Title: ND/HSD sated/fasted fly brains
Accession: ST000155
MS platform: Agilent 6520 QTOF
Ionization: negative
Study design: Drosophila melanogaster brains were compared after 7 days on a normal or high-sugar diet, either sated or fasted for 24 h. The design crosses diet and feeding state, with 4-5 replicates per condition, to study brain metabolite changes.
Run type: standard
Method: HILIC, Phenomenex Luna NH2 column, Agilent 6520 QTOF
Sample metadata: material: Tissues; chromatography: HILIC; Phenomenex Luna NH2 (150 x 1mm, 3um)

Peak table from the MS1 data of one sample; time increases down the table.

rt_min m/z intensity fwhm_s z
15.32 194.938 9.2e2 18 -
15.32 294.889 8.5e2 15 -
15.33 270.880 1.2e3 56 -
15.33 807.991 5.9e2 32 -
15.35 364.888 1.3e3 63 -
15.43 114.926 1.3e3 23 -
15.43 134.972 6.3e2 34 -
15.43 354.855 5.7e2 20 -
15.45 325.022 6.3e2 5 -
15.48 156.947 1.1e3 22 -
15.50 293.893 9.6e2 24 -
15.53 968.000 6.1e2 45 -
15.55 155.946 1.4e3 107 -
15.55 176.046 9.7e2 8 -
15.55 196.904 8.5e2 34 -
15.55 235.179 5.5e2 27 -
15.57 248.972 1.1e3 33 -
15.57 194.935 7.4e2 15 -
15.58 285.098 6.9e2 31 -
15.60 336.897 9.9e2 17 -
15.60 253.021 6.4e2 21 -
15.62 294.889 1.0e3 17 -
15.62 150.941 7.2e2 10 -
15.62 193.051 5.6e2 21 -
15.63 370.868 1.3e3 53 -
15.63 116.962 1.3e3 25 -
15.63 214.912 7.6e2 13 -
15.63 220.886 7.5e2 12 -
15.65 249.032 7.7e2 11 -
15.68 196.907 5.5e2 6 -
15.70 258.922 7.1e2 10 -
15.72 364.890 1.2e3 13 1
15.72 311.901 9.6e2 5 -
15.72 294.893 8.2e2 8 -
15.72 274.880 7.6e2 44 -
15.75 249.034 1.1e3 13 -
15.75 214.915 8.6e2 8 -
15.75 339.033 6.3e2 23 -
15.77 345.088 6.7e2 11 -
15.78 983.998 8.6e2 151 -
15.80 388.132 6.3e2 9 -
15.85 208.066 9.2e2 4 -
15.85 1023.625 5.5e2 9 -
15.87 599.992 8.3e2 15 -
15.87 915.042 5.8e2 28 -
15.87 793.996 5.7e2 26 -
15.88 720.056 1.1e3 17 -
15.88 971.092 6.5e2 8 -
15.88 962.604 6.5e2 9 2
15.88 1004.647 6.4e2 8 -
15.88 758.022 5.4e2 20 -
15.90 736.032 1.5e3 20 1
15.90 749.084 9.7e2 14 -
15.90 723.039 8.5e2 20 -
15.90 663.606 8.2e2 11 -
15.90 194.906 7.6e2 23 -
15.90 134.048 5.7e2 12 -
15.92 272.955 1.6e3 14 -
15.92 541.263 1.3e3 10 -
15.92 698.078 9.9e2 15 -
15.92 724.062 8.0e2 10 -
15.92 558.065 6.8e2 6 -
15.92 463.977 6.2e2 16 -
15.93 932.633 1.8e3 8 2
15.93 328.044 1.5e3 13 -
15.93 541.334 7.9e2 14 -
15.93 970.585 7.5e2 10 -
15.95 740.049 1.5e3 15 1
15.95 546.060 8.7e2 17 -
15.95 210.999 8.0e2 9 -
15.97 749.582 8.2e2 11 -
15.97 807.992 5.8e2 153 -
15.98 195.045 7.1e2 22 -
16.00 757.025 5.8e2 24 -
16.02 176.981 5.6e2 11 -
16.03 249.035 1.1e3 8 -
16.03 388.132 6.0e2 10 -
16.05 691.975 1.0e3 95 -
16.05 914.044 9.0e2 27 -
16.05 345.090 6.8e2 16 -
16.07 150.939 7.0e2 13 -
16.07 270.886 6.2e2 12 -
16.07 196.907 6.2e2 12 -
16.07 137.935 5.9e2 7 -
16.08 274.052 7.2e2 13 -
16.08 984.007 5.6e2 5 -
16.10 157.123 1.5e3 57 -
16.10 283.262 7.9e2 6 -
16.12 253.021 8.2e2 11 -
16.15 94.981 5.7e2 16 -
16.17 327.016 5.5e2 24 -
16.20 220.887 6.8e2 11 -
16.23 165.026 5.7e2 15 -
16.25 312.903 7.3e2 8 -
16.25 270.881 6.4e2 14 -
16.25 173.077 5.4e2 32 -
16.27 412.820 5.8e2 17 -
16.27 442.867 5.5e2 9 -
16.28 115.075 6.3e2 29 -
16.30 176.045 9.6e2 33 -
